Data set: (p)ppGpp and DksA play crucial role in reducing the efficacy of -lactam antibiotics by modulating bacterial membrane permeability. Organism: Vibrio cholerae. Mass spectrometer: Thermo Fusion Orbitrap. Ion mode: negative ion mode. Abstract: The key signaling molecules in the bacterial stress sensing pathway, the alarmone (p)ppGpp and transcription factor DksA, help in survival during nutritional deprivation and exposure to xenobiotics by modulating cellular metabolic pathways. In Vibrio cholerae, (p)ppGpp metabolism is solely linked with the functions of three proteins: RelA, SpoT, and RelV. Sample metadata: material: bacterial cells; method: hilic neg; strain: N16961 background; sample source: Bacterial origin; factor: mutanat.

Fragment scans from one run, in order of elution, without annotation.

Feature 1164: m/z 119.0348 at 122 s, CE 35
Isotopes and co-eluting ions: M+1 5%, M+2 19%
s > 30 % at m/z 59.014.

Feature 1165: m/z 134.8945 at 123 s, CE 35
s > 30 % at m/z 99.925,134.894.
w ≤ 10 % at m/z 50.776,54.608,57.847,58.625,59.013,59.643,71.465,74.123,100.705,106.187.

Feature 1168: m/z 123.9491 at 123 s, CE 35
s > 30 % at m/z 61.010,70.266,78.656,88.090,90.713,99.055.

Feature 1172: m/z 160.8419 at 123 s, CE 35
s > 30 % at m/z 71.013,99.008,160.842.
m 10–30 % at m/z 56.234,57.313,67.829,72.198,86.443,113.243,152.361.

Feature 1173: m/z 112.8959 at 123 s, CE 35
s > 30 % at m/z 68.995.
m 10–30 % at m/z 54.515,64.558,94.006,112.896.

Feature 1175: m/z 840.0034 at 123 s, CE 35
s > 30 % at m/z 70.946,72.943,87.972,89.969,123.949,125.946,140.975,142.972,144.969,195.975,356.982,357.981,410.985,411.981,463.655,463.989,464.986,481.986,500.322.
m 10–30 % at m/z 74.940,84.919,127.943,197.973,202.205,301.982,359.197,409.986,439.479,445.320,445.987,446.651,447.318,447.983,466.315,491.492,499.654.

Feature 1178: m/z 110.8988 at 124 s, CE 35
s > 30 % at m/z 110.899.
m 10–30 % at m/z 65.584,69.121,75.403,94.784,103.763.

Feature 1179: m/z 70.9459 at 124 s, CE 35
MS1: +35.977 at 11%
s > 30 % at m/z 54.670,54.885,63.656,64.997,70.946.

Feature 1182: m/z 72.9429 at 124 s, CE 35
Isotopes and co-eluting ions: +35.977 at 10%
s > 30 % at m/z 51.597,56.490,61.909,69.570,72.943.

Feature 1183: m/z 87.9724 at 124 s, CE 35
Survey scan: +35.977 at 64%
s > 30 % at m/z 54.664,65.441,66.844,79.447,85.900.

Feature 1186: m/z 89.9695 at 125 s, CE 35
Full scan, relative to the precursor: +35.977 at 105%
s > 30 % at m/z 54.997,55.193,57.763,60.273,65.958,68.547.

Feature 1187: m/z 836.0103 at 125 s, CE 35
s > 30 % at m/z 70.946,72.943,87.972,123.949,140.975,142.972,193.979,195.975,435.488,460.992,462.989,479.991.
m 10–30 % at m/z 89.969,125.946,144.970,301.982,354.985,355.985,356.981,407.988,409.319,409.986,416.944,423.351,426.324,426.988,434.489,436.486,437.485,444.657,461.990,462.322,480.656,481.321,489.491,498.323.
